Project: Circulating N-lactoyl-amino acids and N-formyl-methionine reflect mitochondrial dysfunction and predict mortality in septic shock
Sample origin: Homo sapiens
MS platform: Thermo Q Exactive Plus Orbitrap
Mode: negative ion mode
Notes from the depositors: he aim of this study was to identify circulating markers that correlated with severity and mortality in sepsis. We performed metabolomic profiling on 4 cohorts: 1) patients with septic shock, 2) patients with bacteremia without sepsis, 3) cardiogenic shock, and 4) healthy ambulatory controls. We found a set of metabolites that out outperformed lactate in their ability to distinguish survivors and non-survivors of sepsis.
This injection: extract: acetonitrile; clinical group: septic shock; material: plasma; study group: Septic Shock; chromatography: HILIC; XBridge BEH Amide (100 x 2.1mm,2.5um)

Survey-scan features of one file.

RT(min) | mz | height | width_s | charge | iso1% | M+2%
4.80 | 488.160 | 5.8e5 | 6 | 1 | 25 | -
4.80 | 571.040 | 4.5e5 | 5 | 1 | 19 | 95
4.80 | 536.151 | 4.2e5 | 5 | - | - | -
4.80 | 531.110 | 3.3e5 | 5 | - | - | -
4.80 | 244.094 | 3.2e5 | 6 | - | - | -
4.80 | 389.084 | 2.9e5 | 12 | - | - | -
4.80 | 187.036 | 2.1e5 | 7 | - | - | -
4.80 | 513.141 | 1.7e5 | 11 | - | - | -
4.80 | 549.194 | 1.7e5 | 4 | - | - | -
4.80 | 435.224 | 1.6e5 | 5 | - | - | -
4.80 | 443.168 | 1.5e5 | 6 | - | - | -
4.80 | 342.083 | 1.5e5 | 7 | - | - | -
4.80 | 389.182 | 1.4e5 | 11 | - | - | -
4.80 | 489.209 | 1.4e5 | 6 | - | - | -
4.80 | 575.034 | 1.3e5 | 5 | - | - | -
4.80 | 541.265 | 1.2e5 | 5 | - | - | -
4.80 | 429.188 | 1.2e5 | 5 | - | - | -
4.80 | 236.060 | 9.5e4 | 5 | - | - | -
4.80 | 88.988 | 6.7e4 | 13 | - | - | -
4.80 | 283.040 | 5.7e4 | 6 | - | - | -
4.80 | 171.139 | 5.3e4 | 37 | - | - | -
4.82 | 463.136 | 8.8e5 | 5 | 1 | 25 | -
4.82 | 340.104 | 6.1e5 | 6 | - | - | -
4.82 | 683.194 | 4.7e5 | 6 | 1 | 34 | -
4.82 | 471.126 | 3.7e5 | 8 | 1 | 25 | -
4.82 | 654.163 | 3.7e5 | 5 | - | - | -
4.82 | 667.199 | 3.0e5 | 5 | - | - | -
4.82 | 196.062 | 2.9e5 | 5 | - | - | -
4.82 | 790.232 | 2.9e5 | 3 | - | - | -
4.82 | 191.020 | 2.7e5 | 23 | - | - | -
4.82 | 359.063 | 2.6e5 | 7 | - | - | -
4.82 | 651.168 | 2.3e5 | 5 | - | - | -
4.82 | 329.088 | 2.1e5 | 6 | - | - | -
4.82 | 136.040 | 2.0e5 | 6 | - | - | -
4.82 | 200.986 | 1.9e5 | 34 | - | - | -
4.82 | 365.019 | 1.6e5 | 7 | - | - | -
4.82 | 122.025 | 1.3e5 | 12 | - | - | -
4.82 | 395.055 | 9.6e4 | 5 | - | - | -
4.82 | 338.089 | 8.9e4 | 5 | - | - | -
4.82 | 246.992 | 8.0e4 | 7 | - | - | -
